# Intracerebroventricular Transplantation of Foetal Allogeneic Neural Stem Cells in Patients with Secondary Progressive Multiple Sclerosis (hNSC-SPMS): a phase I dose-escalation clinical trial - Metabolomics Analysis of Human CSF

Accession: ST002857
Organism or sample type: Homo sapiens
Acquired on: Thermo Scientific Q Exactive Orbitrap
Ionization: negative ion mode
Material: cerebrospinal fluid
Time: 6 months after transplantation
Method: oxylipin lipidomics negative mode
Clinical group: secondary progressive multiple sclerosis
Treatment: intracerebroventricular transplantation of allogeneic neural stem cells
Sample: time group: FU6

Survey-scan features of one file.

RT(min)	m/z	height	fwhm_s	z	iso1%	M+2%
1.84	121.059	2.6e4	58	-	-	-
1.84	197.082	2.6e4	35	-	-	-
1.84	186.067	2.6e4	19	-	-	-
1.84	155.035	2.6e4	7	-	-	-
1.84	131.043	2.4e4	44	-	-	-
1.84	272.116	2.3e4	11	-	-	-
1.84	214.098	2.1e4	27	-	-	-
1.84	170.072	2.1e4	9	-	-	-
1.84	225.089	2.1e4	4	-	-	-
1.84	154.927	2.0e4	45	-	-	-
1.84	262.131	2.0e4	13	-	-	-
1.84	206.082	2.0e4	2	-	-	-
1.85	188.082	7.6e4	67	-	-	-
1.85	202.098	5.6e4	65	-	-	-
1.85	274.131	2.6e4	25	-	-	-
1.86	159.067	1.4e5	32	-	-	-
1.86	185.082	5.1e4	105	-	-	-
1.86	200.093	3.0e4	37	-	-	-
1.86	256.120	2.8e4	39	-	-	-
1.86	207.125	2.3e4	41	-	-	-
1.86	187.097	1.6e5	6	-	-	-
1.86	191.947	4.8e4	124	-	-	-
1.86	165.077	4.5e4	36	-	-	-
1.86	131.060	4.4e4	68	-	-	-
1.86	193.109	4.3e4	62	-	-	-
1.86	230.104	4.2e4	30	-	-	-
1.86	209.079	3.4e4	4	-	-	-
1.86	204.089	3.0e4	27	-	-	-
1.86	214.073	2.8e4	17	-	-	-
1.86	223.120	2.8e4	61	-	-	-
1.86	174.077	2.6e4	21	-	-	-
1.86	199.062	2.4e4	17	-	-	-
1.86	103.014	2.3e4	20	-	-	-
1.86	216.114	2.0e4	4	-	-	-
1.87	117.927	3.0e5	164	-	-	-
1.87	225.007	1.9e5	4	-	-	-
1.87	190.073	3.7e4	29	-	-	-
1.87	226.007	3.5e4	2	-	-	-
1.87	145.076	2.1e4	4	-	-	-
1.87	115.029	2.1e4	7	-	-	-
1.87	137.891	1.9e4	8	-	-	-
1.87	217.109	1.1e5	63	-	-	-
1.87	192.928	8.4e4	138	-	-	-
1.87	134.071	5.3e4	65	-	-	-
1.87	261.914	5.1e4	73	-	-	-
1.87	219.125	4.6e4	32	-	-	-
1.87	136.931	2.4e4	33	-	-	-
1.87	184.062	2.3e4	11	-	-	-
1.87	196.971	2.3e4	18	-	-	-
1.88	215.093	7.8e4	51	-	-	-
1.88	119.060	5.3e4	71	-	-	-
1.88	154.098	4.0e4	66	-	-	-
1.88	160.087	2.8e4	29	-	-	-
1.89	229.109	7.4e4	69	-	-	-
1.89	161.082	4.7e4	25	-	-	-
1.89	194.924	4.1e4	119	-	-	-
1.89	232.120	3.1e4	59	-	-	-
1.89	134.864	2.2e4	3	-	-	-
1.89	146.960	1.8e5	81	-	-	-
1.89	191.093	1.1e5	63	-	-	-
1.89	147.957	3.8e4	88	-	-	-
1.89	270.136	2.1e4	11	-	-	-
1.89	246.125	2.1e4	12	-	-	-
1.90	203.093	1.0e5	64	-	-	-
1.90	190.098	1.0e5	64	-	-	-
1.90	205.109	1.0e5	62	-	-	-
1.90	204.114	5.3e4	63	-	-	-
1.90	327.922	2.3e4	23	-	-	-
1.90	263.152	2.2e4	21	-	-	-
1.90	259.935	2.1e4	16	-	-	-
1.90	198.936	1.9e4	9	-	-	-
1.91	132.922	7.2e4	80	-	-	-
1.91	176.092	4.3e4	40	-	-	-
1.91	231.125	3.9e4	66	-	-	-
1.91	249.136	3.3e4	63	-	-	-
1.91	174.863	2.7e4	49	-	-	-
1.91	107.060	2.1e4	8	-	-	-
1.91	209.822	1.9e4	17	-	-	-
1.91	140.058	3.3e4	64	-	-	-
1.91	260.916	2.5e4	41	-	-	-
1.91	237.136	2.1e4	19	-	-	-
1.91	396.891	1.9e4	17	-	-	-
1.92	275.151	2.7e4	60	-	-	-
1.92	118.965	2.7e4	58	-	-	-
1.92	250.156	2.0e4	10	-	-	-
1.93	149.936	1.3e5	138	-	-	-
1.93	146.922	9.6e4	137	-	-	-
1.93	193.926	1.1e5	80	-	-	-
1.93	243.018	6.0e4	3	-	-	-
1.93	225.074	2.7e4	5	-	-	-
1.93	117.059	2.6e4	3	-	-	-
1.94	157.086	1.5e5	8	-	-	-
1.94	114.933	9.2e4	143	-	-	-
1.95	152.967	2.3e4	2	-	-	-
1.95	144.922	4.7e4	100	-	-	-
1.95	316.948	2.8e4	81	-	-	-
1.95	136.909	2.0e4	15	-	-	-
1.97	127.039	3.6e4	83	-	-	-
1.97	231.931	3.3e4	146	-	-	-
1.97	114.074	1.9e4	42	-	-	-
